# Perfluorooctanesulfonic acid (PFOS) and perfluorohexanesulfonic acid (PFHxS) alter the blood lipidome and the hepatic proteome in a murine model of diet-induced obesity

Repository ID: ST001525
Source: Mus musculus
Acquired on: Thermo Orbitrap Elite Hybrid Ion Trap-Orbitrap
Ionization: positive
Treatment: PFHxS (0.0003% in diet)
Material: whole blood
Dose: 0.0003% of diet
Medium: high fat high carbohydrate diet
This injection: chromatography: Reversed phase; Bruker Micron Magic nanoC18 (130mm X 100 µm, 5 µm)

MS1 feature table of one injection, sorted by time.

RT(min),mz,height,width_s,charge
37.40,367.070,8.6e2,36,-
37.40,796.546,8.3e2,39,-
37.43,1188.305,1.5e3,108,-
37.43,754.615,1.4e3,233,-
37.43,1115.285,1.2e3,123,-
37.43,355.532,1.2e3,25,-
37.43,573.164,8.8e2,47,-
37.48,730.573,1.5e3,166,-
37.48,832.568,1.3e3,237,-
37.48,704.211,9.3e2,50,-
37.48,892.230,7.8e2,12,-
37.48,534.097,7.7e2,20,-
37.48,640.071,7.1e2,18,-
37.53,480.308,1.3e3,21,-
37.53,369.012,9.1e2,9,-
37.58,353.041,6.8e3,14,-
37.60,427.089,1.5e3,153,-
37.60,595.154,9.7e2,22,-
37.60,828.537,8.5e2,20,-
37.63,620.290,1.2e4,10,1
37.63,603.263,9.9e3,10,1
37.66,409.133,1.9e3,67,-
37.66,400.005,7.7e2,25,-
37.70,784.583,6.7e3,120,-
37.70,703.573,5.8e3,198,-
37.70,735.571,3.0e3,224,-
37.70,812.615,3.0e3,245,1
37.70,496.200,1.2e3,40,-
37.70,791.561,1.2e3,46,-
37.70,860.599,1.1e3,111,-
37.70,389.305,1.1e3,21,-
37.70,409.329,1.1e3,29,-
37.70,381.298,1.0e3,31,-
37.70,415.357,1.0e3,67,-
37.70,354.673,9.7e2,13,-
37.70,361.060,9.4e2,55,-
37.70,443.083,9.2e2,28,-
37.70,454.293,8.8e2,16,-
37.70,353.267,8.2e2,19,-
37.74,357.277,9.4e3,12,1
37.74,815.561,1.3e3,184,-
37.74,476.313,1.1e3,26,-
37.74,702.939,1.0e3,39,-
37.74,361.234,9.8e2,21,-
37.74,487.360,9.5e2,43,-
37.74,840.573,9.3e2,94,-
37.74,543.117,8.8e2,97,-
37.74,849.566,8.2e2,25,-
37.79,415.282,1.1e4,12,1
37.79,685.302,1.1e4,10,1
37.79,604.537,1.5e3,224,-
37.79,367.300,1.4e3,98,-
37.79,383.063,1.3e3,56,-
37.79,581.365,1.0e3,70,-
37.79,499.091,9.7e2,100,-
37.79,367.336,9.1e2,15,-
37.79,874.577,9.0e2,34,-
37.79,443.067,8.4e2,21,-
37.79,459.060,8.2e2,43,-
37.84,553.224,3.2e3,9,-
37.84,553.016,7.8e2,31,-
37.84,354.728,7.8e2,19,-
37.84,354.649,7.4e2,11,-
37.84,517.050,7.3e2,21,-
37.84,453.141,7.1e2,16,-
37.86,732.552,2.4e3,238,-
37.86,810.598,1.9e3,123,-
37.86,367.245,1.2e3,35,-
37.86,703.423,8.0e2,21,-
37.89,387.193,9.4e2,16,-
37.89,453.104,8.0e2,15,-
37.89,421.992,7.9e2,21,-
37.92,489.105,1.3e4,65,1
37.92,501.077,2.6e3,54,-
37.92,575.502,1.4e3,196,-
37.92,537.966,7.9e2,33,-
38.04,463.130,1.1e4,108,1
38.04,501.086,2.3e3,59,-
38.04,470.087,2.1e3,51,-
38.04,480.157,1.9e3,154,-
38.04,458.099,1.6e3,296,-
38.04,467.159,9.0e2,22,-
38.09,394.162,5.2e3,19,-
38.09,1185.306,1.7e3,132,-
38.09,459.095,1.0e3,22,-
38.09,567.050,8.9e2,31,-
38.14,363.250,1.4e3,145,-
38.14,551.355,9.0e2,13,-
38.14,791.561,8.6e2,23,-
38.14,531.135,8.4e2,43,-
38.18,784.581,5.2e3,14,-
38.18,549.073,2.0e3,161,-
38.18,608.116,8.0e2,58,-
38.18,515.122,8.0e2,40,-
38.20,515.086,1.6e3,201,-
38.20,354.608,1.1e3,31,-
38.20,595.380,8.6e2,35,-
38.20,744.589,8.2e2,15,-
38.25,771.339,4.4e3,10,-
38.25,503.148,2.4e3,20,1
38.25,637.146,1.1e3,66,-
38.25,581.084,9.3e2,12,-
38.25,599.115,9.0e2,8,-
38.25,859.529,7.9e2,24,-
38.29,926.268,1.1e3,67,-
38.29,668.176,9.3e2,20,-
38.29,463.949,9.1e2,34,-
38.29,365.106,8.3e2,30,-
38.29,384.951,7.4e2,22,-
38.32,485.360,1.5e3,58,-
38.32,473.345,1.4e3,56,-
38.32,557.171,1.1e3,66,-
38.32,768.978,9.9e2,29,-
38.32,450.298,9.6e2,40,-
38.32,517.370,8.7e2,40,-
38.34,702.438,2.6e3,39,-
38.34,487.351,2.5e3,29,-
38.34,547.076,2.3e3,194,-
38.34,455.066,1.8e3,82,-
38.34,429.318,1.4e3,43,-
38.34,385.293,1.3e3,121,-
38.34,775.603,1.3e3,260,-
38.34,631.190,8.4e2,14,-
38.38,711.282,9.9e3,8,1
38.38,784.583,6.0e3,19,-
38.38,789.618,4.6e3,240,-
38.38,680.425,3.0e3,40,2
38.38,706.326,2.4e3,8,-
38.38,658.411,2.2e3,43,2
38.38,367.085,2.2e3,23,-
38.38,724.953,1.7e3,48,-
38.38,385.274,1.5e3,8,-
38.38,469.341,9.8e2,16,-
38.41,636.900,1.2e3,42,-
38.41,509.333,1.1e3,40,-
38.41,365.265,1.0e3,46,-
38.41,533.042,9.9e2,55,-
38.41,381.298,9.4e2,55,-
38.41,395.240,9.0e2,8,-
38.41,724.420,8.3e2,15,-
38.41,658.381,7.3e2,8,-
38.43,545.078,8.5e3,199,1
38.43,507.082,2.2e3,239,-
38.43,483.214,1.5e3,14,-
38.43,413.267,1.2e3,64,-
38.43,592.373,1.0e3,38,-
38.43,747.449,7.2e2,11,-
38.46,851.250,4.8e3,208,-
38.46,724.451,2.3e3,44,-
38.46,746.464,2.3e3,34,2
38.46,768.477,1.5e3,41,-
38.46,493.013,1.4e3,149,-
38.46,419.037,1.2e3,58,-
38.46,579.267,1.2e3,10,-
38.46,383.100,1.1e3,95,-
38.46,702.407,1.0e3,19,-
38.46,715.086,7.8e2,8,-
38.48,636.399,1.6e3,37,-
38.48,404.944,1.1e3,207,-
38.48,421.992,9.4e2,19,-
38.52,563.088,1.2e4,166,1
38.52,475.039,2.3e3,33,1
38.52,702.940,1.7e3,37,2
38.52,405.960,1.5e3,262,-
38.52,614.386,1.4e3,48,2
38.52,539.276,1.3e3,13,-
38.52,480.308,9.2e2,17,-
38.52,605.045,8.9e2,122,-
38.57,493.048,2.8e3,110,-
38.57,502.291,1.9e3,21,-
38.57,361.273,1.0e3,10,-
38.57,409.329,7.8e2,36,-
38.62,760.199,1.1e4,260,1
38.62,776.230,2.6e3,267,1
38.62,814.557,2.4e3,202,-
38.62,636.422,1.0e3,19,-
38.62,522.136,9.6e2,24,-
38.62,453.104,9.5e2,30,-
38.62,859.530,9.0e2,17,-
38.62,550.074,8.3e2,18,-
38.66,397.042,9.0e3,18,1
38.66,766.155,6.3e3,250,-
38.66,784.583,6.2e3,30,-
38.66,391.152,4.9e3,11,-
38.66,577.124,3.9e3,131,-
38.66,639.087,3.2e3,115,1
38.66,768.152,2.3e3,209,1
38.66,1259.325,2.0e3,48,-
38.66,746.605,9.2e2,56,-
38.66,784.185,8.1e2,47,-
38.69,455.120,1.2e4,49,1
38.69,712.127,1.0e3,26,-
38.69,626.037,1.0e3,71,-
38.69,354.692,9.7e2,28,-
38.69,383.063,9.7e2,34,-
38.69,581.084,7.9e2,34,-
38.76,552.018,2.6e3,208,-
38.76,627.533,1.5e3,186,-
38.76,503.071,1.4e3,96,-
38.76,365.106,9.8e2,34,-
